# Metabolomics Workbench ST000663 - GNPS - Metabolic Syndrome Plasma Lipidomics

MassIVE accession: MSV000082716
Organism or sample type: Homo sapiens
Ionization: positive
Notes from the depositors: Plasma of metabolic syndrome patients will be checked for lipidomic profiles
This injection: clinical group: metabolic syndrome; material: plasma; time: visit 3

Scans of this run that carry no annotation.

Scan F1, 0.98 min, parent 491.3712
59.0640: 100, 86.0956: 6,
104.1058: 34, 147.1114: 7,
215.1834: 18, 286.2419: 5,
353.2471: 11, 369.0042: 17,
385.3531: 6, 387.0122: 41,
387.1741: 12, 409.1294: 12,
409.1650: 18, 409.1902: 27,
431.1815: 6, 431.2562: 13,
432.2172: 72, 455.3470: 45,
473.3671: 92, 489.6502: 7

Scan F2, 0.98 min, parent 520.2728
88.1121: 12, 184.0709: 13,
399.9663: 7, 417.9940: 8,
447.1748: 36, 502.3927: 5,
503.1759: 7, 503.2182: 22,
503.2387: 100, 503.2852: 6

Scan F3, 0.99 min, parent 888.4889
111.0461: 5, 119.0853: 17,
261.1101: 41, 263.1276: 51,
397.2064: 21, 415.2106: 39,
415.2526: 6, 432.2374: 22,
439.2484: 92, 453.1632: 5,
454.1853: 5, 456.2781: 8,
457.2526: 27, 460.2692: 5,
474.2817: 100, 492.2965: 8,
492.3246: 11, 495.2190: 7,
546.1756: 6, 828.1030: 6,
888.4998: 5

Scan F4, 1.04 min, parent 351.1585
133.0285: 11, 133.0618: 15,
149.0143: 4, 157.1031: 4,
165.0750: 7, 193.0648: 77,
201.1215: 11, 221.0961: 5,
231.0802: 6, 233.0526: 14,
233.0907: 5, 249.0865: 4,
259.0769: 17, 277.0833: 100,
295.0912: 6, 319.2303: 9,
351.1605: 24

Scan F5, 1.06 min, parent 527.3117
107.0884: 3, 113.0693: 2,
407.1475: 26, 467.1235: 9,
492.3690: 6, 527.3079: 100

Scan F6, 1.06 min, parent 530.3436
74.0985: 11, 88.1127: 33,
198.9985: 7, 275.1878: 3,
379.0634: 6, 425.9746: 10,
495.3706: 7, 513.1301: 7,
513.2388: 7, 513.2836: 15,
513.3971: 4, 530.3504: 100

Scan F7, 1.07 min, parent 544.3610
88.0762: 7, 88.1133: 100,
104.1081: 18, 105.1090: 6,
119.0835: 9, 124.9959: 6,
184.0724: 82, 185.0765: 20,
186.0757: 5, 261.1224: 6,
421.9252: 8, 438.1916: 17,
483.1833: 4, 484.1757: 8,
491.3533: 6, 526.3182: 15

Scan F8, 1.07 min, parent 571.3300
184.0748: 100, 304.9575: 13,
437.1729: 62, 450.9963: 31,
511.1212: 33, 511.2105: 33,
529.3159: 51, 533.3238: 17

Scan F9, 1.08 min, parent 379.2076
154.9316: 15, 172.9340: 8,
172.9497: 11, 196.9402: 11,
214.9526: 100, 232.9690: 17,
256.9660: 11, 257.0018: 29,
258.9486: 7, 258.9608: 16,
258.9831: 13, 276.9694: 27

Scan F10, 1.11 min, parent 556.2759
88.1122: 4, 104.1090: 12,
483.1807: 7, 495.1748: 5,
496.1652: 30, 497.2083: 34,
502.3928: 6, 503.4056: 11,
514.1671: 4, 521.3815: 6,
521.4192: 22, 539.4105: 6,
556.2783: 100

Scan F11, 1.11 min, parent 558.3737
88.1115: 51, 100.0910: 36,
102.1267: 100, 104.1087: 55,
133.0837: 83, 143.1209: 65,
279.0974: 30, 498.1622: 60,
505.0869: 81

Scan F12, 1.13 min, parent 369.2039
103.1296: 5, 133.0666: 4,
157.1029: 6, 173.1285: 2,
193.0656: 3, 194.0676: 13,
219.1391: 3, 259.0773: 2,
260.0812: 4, 266.9888: 4,
278.0900: 41, 278.1036: 15,
313.1112: 8, 327.0674: 17,
351.1957: 18, 352.1595: 14,
369.2059: 100

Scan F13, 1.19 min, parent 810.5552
263.1280: 9, 397.2012: 92,
414.2279: 5, 793.5267: 11,
810.5554: 100

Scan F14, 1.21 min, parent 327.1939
79.0575: 9, 91.0557: 32,
98.9834: 13, 117.0665: 4,
119.0863: 100, 146.9213: 5,
147.0789: 23, 152.0617: 27,
153.0729: 22, 159.1198: 15,
168.0632: 15, 174.9935: 18,
187.0322: 5, 207.1025: 8,
215.0239: 34, 228.0932: 6,
233.0262: 6, 251.0527: 29,
327.1960: 28

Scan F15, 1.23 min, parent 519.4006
104.1061: 48, 119.0838: 10,
120.0867: 34, 135.0790: 7,
184.0728: 100, 256.9721: 39,
274.9738: 36, 323.2662: 11,
323.2878: 6, 415.2089: 13,
417.0067: 19, 489.7323: 27,
501.3065: 41

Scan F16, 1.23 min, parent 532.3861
71.0848: 1, 86.0997: 1,
89.0611: 2, 104.1080: 5,
133.0838: 2, 136.0615: 1,
165.0899: 1, 177.1094: 1,
209.1209: 1, 221.1386: 1,
233.1927: 2, 244.1698: 1,
262.1818: 2, 277.2139: 5,
321.2451: 1, 342.2808: 2,
403.2311: 4, 403.2495: 1,
471.2517: 1, 471.3289: 1,
473.1994: 15, 514.3862: 3,
515.3578: 20, 532.3879: 100

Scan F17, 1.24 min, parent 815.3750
419.1825: 100, 755.2180: 4,
815.3792: 17

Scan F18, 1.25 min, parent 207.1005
79.0540: 7, 91.0560: 7,
103.0545: 7, 105.0697: 29,
107.0860: 16, 133.0643: 97,
151.0745: 4, 207.1030: 100

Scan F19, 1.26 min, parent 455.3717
59.0623: 100, 119.0881: 9,
279.1277: 6, 395.3331: 5,
401.3356: 6, 419.3533: 10

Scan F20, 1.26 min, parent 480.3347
57.0743: 2, 71.0901: 3,
85.1041: 7, 89.0591: 9,
93.0730: 2, 133.0981: 4,
147.0827: 4, 149.0479: 3,
163.0773: 4, 177.1103: 9,
207.0342: 2, 223.0513: 4,
223.0675: 15, 225.0424: 2,
255.1523: 6, 281.0506: 11,
291.2312: 21, 297.0782: 6,
297.0956: 3, 339.2854: 10,
355.0706: 19, 371.1130: 5,
420.1816: 11, 445.3354: 5,
463.1431: 3, 463.3380: 10,
471.8203: 55, 480.3280: 100

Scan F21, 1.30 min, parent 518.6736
86.1000: 6, 103.0879: 8,
104.1082: 23, 119.0830: 23,
135.0404: 7, 184.0726: 100,
192.9527: 8, 244.9490: 6,
281.1322: 13, 415.2184: 27,
421.3541: 37, 427.2134: 37,
455.3228: 17, 459.2341: 9,
459.2553: 9, 483.3046: 44,
483.3589: 13, 483.3791: 9,
500.3097: 52, 500.3780: 9,
501.2466: 18, 501.3887: 41,
502.3341: 9, 516.6725: 18

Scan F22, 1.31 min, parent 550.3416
104.1078: 8, 131.0836: 1,
165.0280: 3, 184.0773: 6,
185.0782: 1, 237.1649: 3,
253.1652: 3, 447.2474: 1,
477.2112: 15, 483.2364: 2,
483.2567: 7, 491.2671: 12,
491.2834: 9, 533.2723: 6,
533.2924: 10, 542.3266: 5,
550.3418: 100

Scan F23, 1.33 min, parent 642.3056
104.1078: 4, 282.0429: 4,
343.1963: 22, 463.1895: 4,
477.1777: 6, 479.1978: 2,
526.2553: 4, 526.2719: 9,
582.2821: 54, 642.3053: 100

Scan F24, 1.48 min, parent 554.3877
184.0724: 57, 355.0742: 4,
413.2689: 5, 496.3385: 100,
519.3964: 9, 551.3480: 6,
554.3827: 25

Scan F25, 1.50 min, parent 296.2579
119.0875: 9, 149.0235: 100,
166.0136: 9, 167.0344: 8,
184.0349: 6, 205.0852: 6,
240.0842: 5, 279.1473: 9,
279.1639: 20, 279.1811: 9,
279.2369: 9, 296.2561: 43

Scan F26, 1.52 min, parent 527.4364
59.0625: 24, 104.1089: 10,
163.1078: 3, 184.0711: 13,
240.0934: 4, 327.1993: 2,
447.1702: 12, 467.2736: 12,
468.2748: 6, 469.3550: 9,
478.3441: 9, 497.7772: 9,
510.3197: 6, 510.3819: 9,
527.4359: 100

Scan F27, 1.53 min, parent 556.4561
184.0692: 5, 343.2641: 4,
375.3612: 4, 379.2812: 4,
391.3565: 10, 393.3746: 5,
405.3742: 6, 415.2854: 12,
467.3816: 6, 485.3962: 9,
485.4116: 4, 497.3509: 6,
498.3455: 13, 503.4065: 21,
521.4150: 100, 539.4316: 28

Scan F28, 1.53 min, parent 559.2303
223.0506: 7, 279.1149: 5,
297.1228: 6, 353.1828: 5,
430.0768: 7, 486.1403: 21,
542.2034: 100, 559.2299: 16

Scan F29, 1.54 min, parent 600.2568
59.0628: 20, 437.1986: 8,
459.2476: 24, 518.3068: 13,
518.3311: 17, 600.2612: 100

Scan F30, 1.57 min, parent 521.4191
86.0946: 7, 104.1080: 19,
124.9974: 5, 184.0727: 100,
185.0774: 35, 195.0359: 6,
221.1581: 11, 315.2801: 5,
375.3578: 12, 461.2524: 11,
461.2824: 6, 462.2571: 28,
478.3128: 4, 503.3260: 39,
503.3932: 4, 503.4144: 22,
504.3192: 4, 521.4168: 57

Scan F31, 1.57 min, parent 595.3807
60.0815: 1, 104.1083: 10,
105.1114: 3, 162.9449: 5,
184.0737: 5, 237.9942: 2,
419.1828: 5, 420.1888: 5,
431.1881: 4, 432.1766: 5,
432.1951: 2, 450.1856: 3,
475.2218: 2, 476.2066: 11,
478.2526: 3, 479.2601: 16,
482.7411: 8, 483.7513: 2,
496.3420: 14, 497.2777: 3,
497.3595: 2, 534.2874: 10,
535.2881: 29, 595.3761: 100

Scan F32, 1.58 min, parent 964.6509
459.2494: 8, 496.3378: 26,
518.3195: 100, 964.6581: 20

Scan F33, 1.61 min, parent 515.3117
86.0974: 2, 104.1069: 17,
136.9279: 1, 162.9463: 3,
163.0128: 1, 180.9575: 2,
184.0710: 1, 203.0475: 1,
240.0958: 2, 240.1124: 1,
290.9390: 2, 295.1942: 2,
296.0566: 2, 313.2750: 4,
316.9424: 1, 346.9510: 1,
350.1732: 2, 359.1824: 1,
419.1884: 2, 419.2579: 3,
431.1883: 6, 437.1910: 1,
449.1977: 3, 463.7632: 1,
475.2086: 4, 476.7756: 2,
478.2718: 5, 478.3286: 18,
485.7807: 6, 498.2345: 1,
511.1497: 1, 513.6655: 2,
515.3124: 100

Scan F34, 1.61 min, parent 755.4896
104.1065: 7, 184.0734: 13,
459.2492: 18, 460.2503: 5,
478.3222: 9, 480.2895: 4,
496.3400: 66, 497.3421: 25,
518.3187: 76, 519.3218: 18,
519.3470: 4, 598.2634: 5,
755.4879: 100

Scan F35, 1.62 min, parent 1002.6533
104.1073: 1, 478.3245: 1,
496.3395: 6, 510.3546: 1,
518.3182: 2, 534.2921: 3,
754.9914: 1, 991.6709: 12,
999.4163: 1, 1002.6573: 100

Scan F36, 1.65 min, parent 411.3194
59.0617: 39, 133.0997: 11,
150.0291: 5, 277.1493: 8,
293.1726: 8, 293.1842: 28,
311.1924: 35, 351.2106: 29,
394.2299: 57, 411.3249: 100

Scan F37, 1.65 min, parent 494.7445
87.0480: 6, 104.1079: 66,
125.0057: 11, 147.0187: 10,
151.0932: 22, 162.9611: 21,
168.1061: 10, 183.0410: 30,
184.0725: 100, 198.9851: 6,
209.1537: 6, 228.9998: 57,
311.2493: 11, 379.1070: 8,
413.3618: 16, 431.1882: 28,
434.3606: 4, 435.1757: 41,
441.3634: 13, 448.2996: 17,
449.2010: 4, 459.3501: 30,
463.7539: 28, 463.7785: 9,
472.7645: 12, 476.3687: 71,
476.3838: 37, 477.2171: 73,
477.2897: 22, 477.3159: 9,
477.3637: 13, 478.3232: 13,
478.3525: 18

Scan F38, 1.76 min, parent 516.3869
89.0600: 4, 121.0643: 5,
133.0849: 7, 165.0901: 6,
177.1106: 4, 209.1148: 3,
261.2202: 6, 305.2455: 10,
359.2050: 27, 499.3596: 55,
516.3853: 100

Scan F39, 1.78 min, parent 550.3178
119.0854: 80, 124.9968: 7,
129.0563: 5, 133.0655: 15,
135.0796: 10, 184.0721: 83,
235.1468: 12, 237.1642: 50,
279.1241: 6, 297.1295: 8,
309.1257: 5, 309.1394: 11,
399.2145: 5, 409.0645: 4,
413.1914: 11, 490.2963: 4,
533.2521: 5, 533.2902: 100

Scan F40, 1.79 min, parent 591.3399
59.0617: 15, 59.0697: 3,
485.1799: 7, 491.2515: 7,
511.4242: 3, 541.8317: 9,
573.4361: 2, 574.3962: 27,
591.3378: 100
